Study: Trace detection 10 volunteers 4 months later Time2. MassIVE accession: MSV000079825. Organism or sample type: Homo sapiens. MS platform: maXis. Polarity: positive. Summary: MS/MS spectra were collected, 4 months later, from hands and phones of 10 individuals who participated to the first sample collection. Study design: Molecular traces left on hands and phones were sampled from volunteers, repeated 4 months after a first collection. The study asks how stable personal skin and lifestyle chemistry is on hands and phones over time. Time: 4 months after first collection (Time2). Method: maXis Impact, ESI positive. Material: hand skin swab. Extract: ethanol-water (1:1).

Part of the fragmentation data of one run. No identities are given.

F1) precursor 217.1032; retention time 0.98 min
MZ <- c(100.0533, 105.0350, 115.9630, 116.0723, 129.9785, 133.1033, 152.0719, 156.9952, 157.0850, 161.0711, 164.0195, 168.1102, 170.0667, 171.1299, 171.9928, 193.0000, 199.0953, 200.1188, 205.0305, 207.0625, 211.0038, 217.1045)
ab <- c(0.119, 0.094, 0.086, 0.105, 0.092, 0.097, 0.086, 0.097, 0.123, 0.097, 0.112, 0.127, 0.116, 0.112, 0.110, 0.092, 0.090, 0.097, 0.105, 0.117, 0.114, 1.000)

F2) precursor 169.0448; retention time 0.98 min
MZ <- c(85.0267, 103.0415, 123.0773, 123.1158, 137.0354, 141.0389, 144.9921, 145.9884, 151.0355, 151.0722, 151.9467, 152.0330, 152.0793, 159.0718, 166.9921, 169.0472)
ab <- c(0.479, 0.042, 0.326, 0.382, 0.417, 0.368, 0.333, 0.306, 0.118, 0.424, 0.299, 0.410, 0.396, 0.479, 0.326, 1.000)

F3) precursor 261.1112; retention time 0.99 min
MZ <- c(86.0963, 102.0540, 118.0296, 129.0679, 131.9623, 132.1064, 136.9189, 143.1088, 149.0559, 183.0966, 201.0800, 203.0632, 203.1370, 215.0356, 217.0922, 222.0317, 237.0674, 239.0726, 243.1342, 245.0767, 248.8988, 257.7937)
ab <- c(0.565, 0.530, 0.565, 0.617, 0.426, 0.574, 0.513, 1.000, 0.443, 0.556, 0.522, 0.522, 0.478, 0.869, 0.548, 0.574, 0.522, 0.495, 0.626, 0.417, 0.426, 0.513)

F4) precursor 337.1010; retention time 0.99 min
MZ <- c(113.0961, 129.1018, 145.1000, 183.1137, 206.1292, 227.1408, 231.0176, 234.0951, 237.1286, 243.1301, 244.0804, 247.1092, 258.0909, 262.0966, 271.8716, 280.1074, 290.0874, 291.0986, 292.0842, 315.9827, 331.2206, 337.1045)
ab <- c(0.455, 0.413, 0.405, 0.595, 0.463, 0.322, 0.430, 0.562, 0.405, 0.380, 0.413, 0.488, 0.496, 0.372, 0.355, 0.545, 0.488, 0.529, 0.339, 0.496, 0.388, 1.000)

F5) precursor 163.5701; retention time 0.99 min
MZ <- c(99.0762, 105.0313, 118.0577, 121.0279, 122.0152, 122.0504, 123.0727, 124.0750, 141.0578, 141.1051, 143.0617, 145.0617, 146.9470, 147.0315, 150.0599, 152.0637, 152.1112, 153.0749, 154.0614, 154.9991, 160.0825, 161.0708)
ab <- c(0.342, 0.291, 0.209, 0.337, 0.286, 0.245, 0.219, 0.275, 0.342, 0.224, 0.332, 0.219, 0.296, 0.204, 0.367, 1.000, 0.316, 0.230, 0.362, 0.301, 0.352, 0.577)

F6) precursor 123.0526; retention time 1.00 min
MZ <- c(79.0156, 88.0089, 88.0238, 88.0967, 91.0235, 100.0314, 101.9434, 102.0339, 104.0115, 106.0491, 110.9727, 113.9592, 123.0530)
ab <- c(0.260, 0.290, 0.255, 0.333, 0.087, 0.277, 0.255, 0.247, 0.268, 0.242, 0.203, 0.247, 1.000)

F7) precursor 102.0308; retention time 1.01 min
MZ <- c(79.0173, 82.0833, 84.9588, 88.0214, 90.0540, 91.0255, 97.0269, 100.0314)
ab <- c(1.000, 0.057, 0.196, 0.939, 0.087, 0.244, 0.317, 0.213)

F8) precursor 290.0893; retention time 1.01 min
MZ <- c(139.0347, 153.0971, 160.0233, 199.0683, 206.1293, 214.0970, 217.1216, 225.1074, 226.0744, 227.1630, 228.1259, 232.0110, 232.0833, 240.0800, 244.0870, 251.1017, 259.7563, 262.0564, 262.0857, 263.9915, 276.0818, 281.1178)
ab <- c(0.532, 0.595, 0.505, 0.604, 0.459, 0.505, 0.478, 1.000, 0.469, 0.892, 0.459, 0.541, 0.649, 0.522, 0.568, 0.505, 0.649, 0.486, 0.739, 0.486, 0.514, 0.469)

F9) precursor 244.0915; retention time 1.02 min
MZ <- c(97.0992, 132.9932, 134.0396, 138.1280, 153.0922, 155.0314, 157.0850, 163.0728, 180.0511, 184.0936, 189.9991, 192.1201, 199.0638, 200.0795, 203.0945, 209.0714, 210.1548, 217.0776, 227.0540, 229.0647, 229.1155, 244.0914)
ab <- c(0.529, 0.427, 0.398, 0.362, 0.500, 0.507, 0.333, 0.333, 0.355, 0.493, 0.362, 0.427, 0.442, 0.435, 0.333, 0.391, 0.420, 0.449, 0.348, 0.471, 0.391, 1.000)

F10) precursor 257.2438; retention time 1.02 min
MZ <- c(87.0389, 89.0633, 103.0699, 125.0546, 145.1095, 157.0950, 165.1251, 176.1125, 189.1332, 195.9849, 200.1133, 202.0889, 208.0166, 215.1408, 218.0317, 224.0262, 226.1253, 233.0003, 233.0307, 239.1220, 239.1620, 239.8920)
ab <- c(0.861, 0.819, 0.694, 0.444, 0.819, 0.583, 0.680, 0.528, 0.861, 0.666, 0.639, 0.444, 1.000, 0.486, 0.736, 0.583, 0.736, 0.583, 0.680, 0.583, 0.694, 0.750)

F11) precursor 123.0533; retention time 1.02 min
MZ <- c(82.0219, 90.8983, 99.9061, 100.0343, 102.0339, 104.0075, 105.0085, 123.0558)
ab <- c(0.250, 0.330, 0.102, 0.386, 0.364, 0.267, 0.330, 1.000)

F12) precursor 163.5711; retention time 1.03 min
MZ <- c(99.0763, 111.0106, 124.0751, 129.9695, 135.0554, 141.0556, 141.0721, 142.0240, 142.0406, 142.0667, 143.0576, 144.9971, 145.0546, 146.0559, 147.0606, 147.1246, 150.0656, 152.0642, 153.0948, 153.9826, 161.0715, 162.0452)
ab <- c(0.412, 0.358, 0.364, 0.230, 0.321, 0.333, 0.285, 0.364, 0.418, 0.376, 0.394, 0.315, 0.321, 0.352, 0.267, 0.376, 0.339, 0.812, 0.455, 0.467, 1.000, 0.224)
